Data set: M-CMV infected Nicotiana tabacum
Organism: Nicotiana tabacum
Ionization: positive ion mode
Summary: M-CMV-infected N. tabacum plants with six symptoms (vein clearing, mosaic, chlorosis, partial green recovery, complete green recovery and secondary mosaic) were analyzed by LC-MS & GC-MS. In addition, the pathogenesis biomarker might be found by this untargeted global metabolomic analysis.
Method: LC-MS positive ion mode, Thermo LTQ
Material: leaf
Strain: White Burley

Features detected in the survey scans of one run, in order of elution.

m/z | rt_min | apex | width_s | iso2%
224.2 | 3.45 | 2.0e4 | 11 | -
443.1 | 3.45 | 2.0e4 | 4 | -
393.5 | 3.45 | 1.5e4 | 5 | -
191.2 | 3.46 | 2.4e4 | 3 | -
588.6 | 3.46 | 2.5e4 | 2 | -
465.4 | 3.46 | 1.4e4 | 6 | -
313.4 | 3.47 | 4.3e4 | 2 | -
608.5 | 3.47 | 3.2e4 | 3 | -
175.0 | 3.47 | 2.7e4 | 2 | -
378.2 | 3.48 | 4.5e4 | 2 | -
377.3 | 3.48 | 3.0e4 | 2 | -
383.4 | 3.48 | 2.5e4 | 2 | -
407.3 | 3.48 | 2.2e4 | 2 | -
208.0 | 3.48 | 2.0e4 | 6 | -
92.1 | 3.48 | 2.0e4 | 7 | -
463.4 | 3.48 | 1.5e4 | 4 | -
384.3 | 3.48 | 1.4e4 | 4 | -
379.2 | 3.49 | 3.2e4 | 3 | -
176.1 | 3.49 | 2.6e4 | 11 | -
482.3 | 3.49 | 2.6e4 | 4 | -
454.3 | 3.49 | 1.8e4 | 3 | -
381.3 | 3.49 | 1.3e4 | 3 | -
232.1 | 3.50 | 3.2e4 | 4 | -
534.5 | 3.50 | 1.7e4 | 2 | -
487.4 | 3.50 | 1.4e4 | 4 | -
106.9 | 3.50 | 1.4e4 | 18 | -
292.3 | 3.50 | 2.6e4 | 2 | -
320.3 | 3.51 | 2.5e4 | 4 | -
286.3 | 3.51 | 2.0e4 | 8 | -
162.1 | 3.51 | 2.0e4 | 17 | -
173.1 | 3.52 | 5.3e4 | 2 | -
331.3 | 3.52 | 2.7e4 | 4 | -
128.1 | 3.52 | 1.6e4 | 5 | -
305.2 | 3.53 | 3.8e4 | 4 | -
306.2 | 3.53 | 3.2e4 | 3 | -
354.3 | 3.53 | 1.4e4 | 3 | -
213.1 | 3.54 | 2.6e4 | 3 | -
309.4 | 3.54 | 2.1e4 | 6 | -
350.3 | 3.54 | 1.6e4 | 6 | -
469.6 | 3.54 | 2.4e4 | 3 | -
